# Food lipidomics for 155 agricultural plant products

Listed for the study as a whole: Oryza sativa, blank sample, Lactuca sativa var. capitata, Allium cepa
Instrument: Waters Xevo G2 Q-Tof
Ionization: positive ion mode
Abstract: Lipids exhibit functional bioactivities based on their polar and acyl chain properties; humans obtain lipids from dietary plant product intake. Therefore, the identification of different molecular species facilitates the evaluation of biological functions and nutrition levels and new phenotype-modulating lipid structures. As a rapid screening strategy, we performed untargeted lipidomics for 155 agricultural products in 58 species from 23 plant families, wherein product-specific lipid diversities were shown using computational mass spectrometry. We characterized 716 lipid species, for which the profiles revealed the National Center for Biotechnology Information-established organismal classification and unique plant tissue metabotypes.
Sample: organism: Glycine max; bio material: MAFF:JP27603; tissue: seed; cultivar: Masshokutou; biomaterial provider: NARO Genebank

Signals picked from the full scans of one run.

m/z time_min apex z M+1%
143.0694 0.80 6.5e2 - -
183.0950 0.81 8.9e2 - -
271.1887 0.81 6.9e2 - -
225.1864 0.81 6.0e2 - -
229.1438 0.81 1.9e3 - -
255.1608 0.81 1.3e3 - -
185.1178 0.81 9.9e2 - -
245.1414 0.81 8.0e2 - -
272.1481 0.81 7.8e2 - -
239.1680 0.81 1.1e3 - -
313.2372 0.81 9.6e2 - -
244.1547 0.81 9.6e2 - -
199.1678 0.81 9.5e2 - -
255.1196 0.81 8.2e2 - -
283.1591 0.81 7.8e2 - -
256.1603 0.81 7.6e2 - -
318.1877 0.81 6.2e2 - -
260.1534 0.82 1.4e3 - -
190.9591 0.82 1.1e3 - -
269.2491 0.82 1.0e3 - -
123.0807 0.82 1.3e3 - -
269.1708 0.82 1.0e3 - -
269.1329 0.82 7.8e2 - -
285.1658 0.82 7.4e2 - -
209.1534 0.82 7.4e2 - -
130.1599 0.82 6.0e2 - -
147.9386 0.83 1.2e3 - -
195.1390 0.83 1.0e3 - -
391.2800 0.83 8.9e2 - -
241.1007 0.83 7.9e2 - -
129.1290 0.83 5.8e2 - -
183.1028 0.83 2.0e3 - -
213.1158 0.83 1.1e3 - -
185.1158 0.83 1.0e3 - -
181.1209 0.83 8.8e2 - -
223.1342 0.84 8.9e2 - -
255.1957 0.84 8.4e2 - -
253.1797 0.84 7.7e2 - -
199.0982 0.84 7.2e2 - -
283.1472 0.84 6.8e2 - -
297.2437 0.84 5.9e2 - -
241.1843 0.84 5.8e2 - -
197.1184 0.85 9.0e2 - -
181.0832 0.85 6.7e2 - -
311.1846 0.85 6.6e2 - -
111.1185 0.85 6.5e2 - -
113.0601 0.85 6.2e2 - -
211.0956 0.85 1.0e3 - -
119.0860 0.85 8.2e2 - -
302.1984 0.85 8.0e2 - -
237.1489 0.85 7.7e2 - -
276.1370 0.85 6.9e2 - -
271.1537 0.85 6.1e2 - -
197.1534 0.85 7.5e2 - -
199.1729 0.85 7.3e2 - -
255.1247 0.86 6.1e2 - -
778.4854 0.86 5.8e2 - -
241.1425 0.86 9.1e2 - -
227.2009 0.86 9.1e2 - -
153.0914 0.86 7.0e2 - -
229.1051 0.86 6.1e2 - -
257.1350 0.87 7.7e2 - -
243.1220 0.87 7.4e2 - -
185.1186 0.87 9.7e2 - -
137.0963 0.87 7.7e2 - -
290.1702 0.87 5.8e2 - -
218.1367 0.88 8.6e2 - -
253.1392 0.88 8.3e2 - -
267.1224 0.88 6.2e2 - -
139.0414 0.88 8.4e2 - -
127.0755 0.88 7.3e2 - -
207.1630 0.89 6.0e2 - -
302.1921 0.89 6.0e2 - -
288.1831 0.89 8.8e2 - -
199.0942 0.89 8.4e2 - -
272.1532 0.89 7.0e2 - -
285.2077 0.89 6.2e2 - -
255.1578 0.90 1.6e3 - -
225.1134 0.90 9.5e2 - -
288.1783 0.90 9.1e2 - -
228.1970 0.90 1.5e3 - -
260.1490 0.90 1.1e3 - -
255.1269 0.90 7.4e2 - -
129.1015 0.90 7.3e2 - -
115.0759 0.91 7.3e2 - -
351.2517 0.91 5.9e2 - -
195.1029 0.91 8.9e2 - -
197.1553 0.91 8.3e2 - -
255.1219 0.91 6.4e2 - -
241.1406 0.92 1.1e3 - -
281.1708 0.92 6.9e2 - -
217.1058 0.92 6.0e2 - -
121.1007 0.92 7.2e2 - -
311.2919 0.92 5.9e2 - -
141.0912 0.93 1.3e3 - -
267.1549 0.93 8.4e2 - -
243.1180 0.93 7.8e2 - -
318.1995 0.93 7.4e2 - -
211.1338 0.93 2.3e3 - -
251.1609 0.93 7.5e2 - -
134.1152 0.93 6.4e2 - -
185.1554 0.93 6.4e2 - -
246.1380 0.93 6.2e2 - -
151.0982 0.93 6.1e2 - -
187.1322 0.94 9.6e2 - -
253.1787 0.94 8.1e2 - -
251.1827 0.94 7.1e2 - -
199.0987 0.94 5.7e2 - -
157.0869 0.94 1.7e3 - -
213.1118 0.94 1.5e3 - -
274.1614 0.94 1.1e3 - -
245.1383 0.94 9.0e2 - -
195.1284 0.94 8.5e2 - -
169.1242 0.94 6.2e2 - -
302.1964 0.95 5.8e2 - -
215.1644 0.95 5.7e2 - -
170.1261 0.95 1.2e3 - -
181.1205 0.95 8.1e2 - -
267.1579 0.95 7.2e2 - -
260.1528 0.96 1.3e3 - -
153.0931 0.96 8.8e2 - -
280.1662 0.96 8.7e2 - -
179.1081 0.96 7.3e2 - -
163.1281 0.96 6.1e2 - -
197.1201 0.96 9.6e2 - -
185.1211 0.96 9.3e2 - -
244.1548 0.96 8.9e2 - -
199.1367 0.96 5.9e2 - -
255.1566 0.97 1.4e3 - -
269.2474 0.97 1.3e3 - -
195.1376 0.97 1.0e3 - -
111.0803 0.97 8.8e2 - -
225.1096 0.97 8.6e2 - -
167.0712 0.97 5.9e2 - -
185.1170 0.98 1.0e3 - -
271.1526 0.98 9.7e2 - -
274.1684 0.98 6.4e2 - -
171.1473 0.98 1.3e3 - -
213.1529 0.98 1.2e3 - -
283.1516 0.98 6.7e2 - -
228.1972 0.99 2.1e3 - -
199.1687 0.99 6.4e2 - -
213.1425 0.99 9.4e2 - -
295.1902 0.99 7.5e2 - -
119.0906 0.99 7.3e2 - -
195.1035 0.99 7.0e2 - -
257.1402 0.99 6.2e2 - -
267.1248 0.99 5.7e2 - -
239.1278 0.99 1.5e3 - -
227.1980 0.99 9.4e2 - -
271.1919 0.99 8.0e2 - -
272.1567 0.99 7.7e2 - -
239.1664 0.99 7.4e2 - -
288.1831 1.00 1.3e3 - -
141.0914 1.00 8.5e2 - -
211.0941 1.00 7.9e2 - -
103.9559 1.00 6.2e2 - -
195.1424 1.00 5.7e2 - -
139.0742 1.00 1.1e3 - -
139.1121 1.00 8.2e2 - -
197.1526 1.00 8.0e2 - -
255.1939 1.00 6.2e2 - -
209.1196 1.01 1.0e3 - -
262.1662 1.01 9.6e2 - -
221.1169 1.01 8.4e2 - -
237.1503 1.01 8.0e2 - -
391.2921 1.01 7.2e2 - -
195.1263 1.02 8.6e2 - -
129.1012 1.02 7.4e2 - -
253.1390 1.02 9.5e2 - -
157.0898 1.02 8.5e2 - -
311.1897 1.02 8.2e2 - -
223.1688 1.02 6.0e2 - -
225.1511 1.02 5.9e2 - -
246.1360 1.02 5.8e2 - -
225.1799 1.02 5.8e2 - -
246.1690 1.02 9.7e2 - -
269.1423 1.02 6.9e2 - -
241.1437 1.03 8.5e2 - -
165.0905 1.03 5.8e2 - -
294.2076 1.03 1.5e3 - -
243.1237 1.03 9.3e2 - -
221.1208 1.03 8.3e2 - -
239.1997 1.03 6.9e2 - -
235.1426 1.03 6.7e2 - -
229.1475 1.04 1.3e3 - -
197.1168 1.04 1.0e3 - -
213.1528 1.04 7.6e2 - -
269.2493 1.04 1.0e3 - -
193.1237 1.04 9.0e2 - -
269.1731 1.04 8.8e2 - -
262.1616 1.04 7.3e2 - -
251.1907 1.04 6.0e2 - -
251.1825 1.05 1.0e3 - -
119.0874 1.05 6.9e2 - -
179.1044 1.05 8.2e2 - -
197.1598 1.05 6.4e2 - -
201.1134 1.05 1.2e3 - -
269.1369 1.05 1.0e3 - -
211.0974 1.05 9.1e2 - -
